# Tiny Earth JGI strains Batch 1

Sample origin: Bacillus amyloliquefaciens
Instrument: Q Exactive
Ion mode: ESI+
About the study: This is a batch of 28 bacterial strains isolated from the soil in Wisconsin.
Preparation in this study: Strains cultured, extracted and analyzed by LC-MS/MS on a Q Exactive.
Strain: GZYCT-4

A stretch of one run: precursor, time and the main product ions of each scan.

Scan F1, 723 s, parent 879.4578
862.3682   5
574.7167   5
491.3829   5
463.4250   5
459.2064   100
441.1954   7
319.1210   5
303.1270   21
292.0059   4
275.0592   18
251.0974   6
247.0640   5
233.0853   7
225.0804   64
207.0700   24
197.0124   17
160.1129   4
96.9645   4
89.1131   4

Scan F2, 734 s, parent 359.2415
359.2411   100
185.1328   7
173.8465   8
139.0606   6
70.0661   11

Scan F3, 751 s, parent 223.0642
223.0642   100
209.0128   13
207.0324   8
201.1919   2
195.1171   2
195.0179   4
181.1019   4
179.0861   2
177.0075   27
167.0866   3
163.1480   2
149.1334   2
149.0966   2
134.9970   15
121.1017   2
116.9864   37
98.9760   71
95.0861   3
93.8783   2
91.0581   4
89.9708   2
87.8720   2
81.0706   3
73.0478   4
69.0707   2
57.0709   2
54.0391   2

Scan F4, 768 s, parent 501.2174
501.2175   44
441.1965   100
431.9715   3
423.1852   31
401.2241   3
387.1628   4
379.1582   25
374.0345   3
353.1444   4
345.1378   11
335.1323   5
311.1918   3
268.8057   3
247.0646   6
224.9211   3
167.2101   4
96.9076   3
57.0480   2
56.9657   4

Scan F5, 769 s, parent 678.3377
627.9344   3
593.9623   4
450.1892   11
429.0081   3
353.1363   41
326.2083   16
325.1414   100
258.0628   44
229.1552   3
211.1448   42
183.1498   54
116.0711   21
86.0971   4
75.0322   3
70.0660   45
59.8966   3
58.9700   2
54.0109   3

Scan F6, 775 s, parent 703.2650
627.6415   9
483.2057   36
446.5124   8
439.1804   100
423.1859   76
397.1704   9
379.1591   29
266.7193   7
259.0142   10
247.0650   36
225.0806   30
217.0026   14
207.0701   15
176.0949   7
158.9966   12
98.9761   7
86.0801   7
70.0661   9
64.0923   6
58.0892   6

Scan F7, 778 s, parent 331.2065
331.2069   100
249.1848   5
234.1497   21
121.8517   5
114.1533   4
98.9849   21
70.0660   5
61.0740   4
57.0707   4

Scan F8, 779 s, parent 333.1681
333.1680   100
319.1444   16
307.1821   2
305.0934   3
301.1324   25
287.0829   2
277.1324   2
274.1490   2
259.1220   2
242.1444   2
177.0078   4
167.0900   3
166.0871   3
134.9970   5
133.8269   2
121.0846   4
120.0813   11
118.9859   2
116.9865   26
98.9760   53
91.0549   2
73.0915   2
70.0659   3
62.0891   2
60.0139   2
56.9655   2
53.0377   2

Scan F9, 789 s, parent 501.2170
501.2173   12
441.1966   8
423.1850   13
405.1745   6
397.1692   19
387.1628   2
379.1588   7
363.1487   27
345.1381   100
337.1330   8
327.1273   5
319.1224   96
301.1118   57
275.0596   8
269.1072   5
265.0753   3
251.0958   9
249.0435   3
247.0650   16
243.0909   5
233.0857   5
225.0803   70
213.0442   5
207.0698   50
205.0391   10
197.0131   3
187.0283   60
169.0178   32
151.0067   9
56.9657   11

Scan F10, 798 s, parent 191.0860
191.0865   9
177.0076   4
163.0505   3
145.1016   4
134.9969   23
131.0859   2
116.9865   58
98.9760   100
56.9657   3

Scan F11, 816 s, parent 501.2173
501.2170   100
459.2056   37
441.1954   94
423.1855   31
405.1746   31
379.1596   65
345.1382   13
267.0546   9
265.0758   10
249.0435   29
247.0641   33
231.0332   9
205.9034   8
161.0970   8
142.1517   6
128.0491   5
56.9657   8

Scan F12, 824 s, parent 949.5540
535.3508   89
520.2561   3
345.2704   2
339.3179   3
321.1083   3
296.1244   3
275.1039   18
262.0726   3
250.1197   3
233.0928   5
229.8147   2
205.0983   2
198.2223   100
188.0710   5
182.0818   25
165.0552   10
157.0614   21
136.0762   4
115.0508   2
89.0582   2
87.0560   3
79.9490   2

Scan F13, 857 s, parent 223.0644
223.0643   100
209.0123   20
207.0323   16
205.1019   2
191.0019   2
177.0078   18
165.8618   2
150.8086   2
139.9475   2
135.1173   2
134.9970   7
116.9865   20
98.9760   37
91.0582   4
81.0708   2
73.0477   7
58.8938   1
57.0710   1

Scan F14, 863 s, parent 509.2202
509.2203   100
453.1948   14
435.1837   65
418.1887   6
417.1726   10
399.3541   6
379.1559   11
255.1725   6
246.9901   14
228.9796   43
210.9686   28
192.9576   13
172.9529   32
154.9421   35
148.0538   6
136.9314   36
132.0830   6
111.9766   5
55.9662   5

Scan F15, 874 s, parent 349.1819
331.2067   92
303.2119   50
263.1801   53
238.1719   85
237.1644   86
223.1486   38
221.1329   42
209.1329   68
207.1175   51
197.1329   44
195.1172   56
193.1017   48
183.1175   42
183.0807   74
181.1018   100
179.0862   44
171.1171   46
169.1017   78
167.0862   64
157.1017   43
155.0860   90
145.1019   47
143.0862   76
141.0702   46
133.1015   46
131.0859   52
129.0704   67
117.0705   48
107.0861   38
105.0706   56
95.0862   37
93.0705   44
91.0550   56
81.0707   68
79.0549   41
67.0552   71

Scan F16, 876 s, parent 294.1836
294.1833   45
276.1728   100
261.1493   100
233.1184   3
220.1100   2
219.1023   5
205.0866   5

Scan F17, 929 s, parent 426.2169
426.2187   28
398.9075   4
301.3685   4
285.2428   9
279.8071   4
246.0293   20
228.0169   4
226.8607   4
222.0291   15
204.0184   17
202.0394   42
199.9123   4
187.9017   4
186.0082   8
184.0287   100
166.0180   14
160.0288   8
142.0180   22
124.0073   5
82.8822   4
70.9984   3
51.9325   3

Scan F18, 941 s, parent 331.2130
317.1971   100
299.1862   17
251.1136   11
235.1187   63
233.1030   5
217.1080   7
185.0302   33
169.0352   28
167.0195   23
153.0402   18
151.0246   14
135.0295   4

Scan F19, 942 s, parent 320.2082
303.1814   100
285.1703   7
237.0979   36
221.1030   12
219.0876   6
171.0146   30
153.0041   12
137.0090   3

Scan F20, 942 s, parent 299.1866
299.1860   10
251.1135   19
235.1187   100
233.1028   6
217.1080   8
185.0302   83
171.0145   6
169.0352   74
167.0195   41
153.0402   43
153.0038   4
151.0246   30
135.0296   8

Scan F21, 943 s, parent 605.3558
544.6517   5
485.3047   10
404.1591   5
361.2148   8
353.4106   5
326.0836   4
303.1812   100
285.1702   9
264.7329   5
237.0979   29
221.1029   6
219.0868   5
171.0143   25
153.0033   4
142.9484   64
137.0483   4
81.9068   3
63.9589   4
61.0157   4
57.0296   4
52.9516   4

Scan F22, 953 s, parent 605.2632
605.2642   20
536.2695   6
494.8395   6
485.3043   20
425.9564   6
425.1155   6
168.9060   6
142.9485   100
126.9692   5
124.9381   7
67.8893   5

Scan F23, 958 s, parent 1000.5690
440.2784   31
422.2674   17
379.2252   7
299.2588   100
268.2642   3
199.1487   2
197.1328   2
185.1330   2
159.1171   2
155.0109   3
145.1015   3
133.1015   2
131.0860   2
125.0603   3
107.0861   2
105.0706   2
95.0863   6
81.0708   3

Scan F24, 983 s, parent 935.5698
935.5693   100
822.4848   18
725.8639   4
661.4554   6
594.3479   13
562.3839   3
515.9301   4
481.2643   17
478.8555   3
396.7108   3
391.2690   6
348.2253   3
320.2314   5
317.2039   4
281.3103   3
231.9226   3
227.0409   3
162.9424   3

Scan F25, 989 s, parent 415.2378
415.2375   27
358.7859   4
355.2174   6
317.2005   35
299.1901   100
281.1797   7
254.2494   4
228.8856   4
207.9198   4
201.1417   5
146.1098   3
138.0595   4
119.0862   53
79.0705   3
62.9959   4
57.0803   3
51.0461   3

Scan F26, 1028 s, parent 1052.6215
1052.6239   100
1034.6116   9
851.8316   7
710.4436   21
670.4502   9
554.3832   6
550.2041   7
507.5975   6
430.0537   6
379.3893   6
365.2527   12
365.0218   7
351.8826   7
289.1500   8
286.1135   24
272.9921   7
193.0081   6
177.8971   5
132.8421   6

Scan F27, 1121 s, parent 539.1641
512.6055   5
506.1076   9
437.9118   6
418.0381   28
417.0375   12
362.0273   8
361.0274   6
360.0288   6
347.9761   20
346.9735   20
345.9774   6
344.9783   5
336.0319   5
302.0588   76
301.0589   82
300.0625   100
299.0625   66
283.0498   7
282.0539   5
281.0512   6
257.9571   5
254.7805   4
203.9938   5
199.8871   5
169.0529   11
168.1917   5
168.0551   5
167.0558   53
151.0415   16
149.0450   24
119.9019   5
91.0582   32
73.0477   27

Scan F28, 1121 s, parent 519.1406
415.0382   8
359.0293   11
344.9772   26
299.0624   100
283.0309   9
281.0513   13
239.0957   7
225.0437   6
223.0646   6
167.0559   36
149.0452   22
91.0582   22
86.0971   3
73.0476   20

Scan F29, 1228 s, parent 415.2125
405.1646   9
387.1516   30
360.7120   5
357.1479   100
228.7453   4
188.9682   5
135.9872   5
119.0862   31
80.9486   11
72.8876   4
62.0473   4
61.9159   4
50.0562   4
50.0097   3

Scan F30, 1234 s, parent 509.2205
509.2201   100
491.2068   7
473.3685   6
462.6850   5
453.1945   68
435.1829   62
379.1571   30
299.1905   24
285.0052   10
275.0929   6
246.9897   20
228.9792   84
228.8786   4
210.9684   48
192.9577   8
190.9626   6
172.9529   43
158.8483   5
156.8543   5
154.9419   55
151.8421   5
136.9314   60
136.0428   4
99.9778   5
87.8869   5
83.9854   4

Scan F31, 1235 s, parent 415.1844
405.1630   39
401.1685   3
387.1522   100
369.1413   20
351.1283   6
274.9760   3
119.0861   50

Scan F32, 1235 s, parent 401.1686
391.1827   6
391.1474   6
387.1522   100
369.1415   29
351.1297   4
274.9764   3
264.1714   3
165.8810   3
98.9763   3
95.0366   2
90.9028   2
78.1082   2
72.0187   2

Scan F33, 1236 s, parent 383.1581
378.1461   17
369.1412   100
351.1280   32
341.2377   22
323.2278   6
278.0133   4
260.0036   7
247.9236   4
187.8446   4
133.9530   4
125.9930   4
98.9762   5
53.9746   3

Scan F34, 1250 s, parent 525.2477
469.2628   6
468.2682   14
461.9312   4
410.3413   4
407.2207   100
403.7146   4
402.7218   3
402.2207   4
366.2285   3
363.1936   4
362.7109   3
306.7759   3
237.1430   4
177.8306   3
167.8704   4
153.9569   3
120.1583   3
103.9771   3
102.0553   4
89.9348   3
86.0973   34
84.0452   4
83.0863   5
72.0814   4
70.0661   3
55.0552   5

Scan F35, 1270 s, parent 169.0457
155.0299   100
154.9645   3
144.9979   5
141.1026   2
137.0193   22
136.9895   3
136.9537   3
122.9746   2
122.9426   3
118.9798   2
113.0196   2
104.9640   9
70.0660   15

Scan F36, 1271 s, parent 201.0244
187.0085   100
168.9979   21
158.9633   3
155.0299   8
144.9979   100
130.9822   8
126.9872   3
86.0972   3

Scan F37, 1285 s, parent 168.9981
155.0299   100
154.9651   5
150.9694   6
144.9979   6
141.1027   5
137.0194   24
136.9898   4
136.9543   4
132.9588   8
124.1127   4
122.9743   6
118.9908   3
118.9826   4
116.9864   5
113.1079   3
104.9640   12
102.9483   3
100.9803   3
100.9720   7
98.9761   5
90.9484   3
88.9691   3
81.0707   3
72.0817   3
70.0660   30

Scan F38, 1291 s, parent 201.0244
201.0242   2
187.0086   90
173.1289   2
168.9980   19
144.9979   100
130.9823   9
86.0971   4

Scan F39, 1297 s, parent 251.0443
223.1561   33
178.1341   27
177.0074   32
166.0615   28
140.9253   7
134.9965   8
116.9862   14
110.0718   53
104.1232   7
98.9760   100
97.0022   8
65.9163   8

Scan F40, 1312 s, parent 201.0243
187.0086   94
173.1287   3
168.9980   23
158.9633   3
144.9978   100
130.9823   9
116.9666   2
86.0972   5
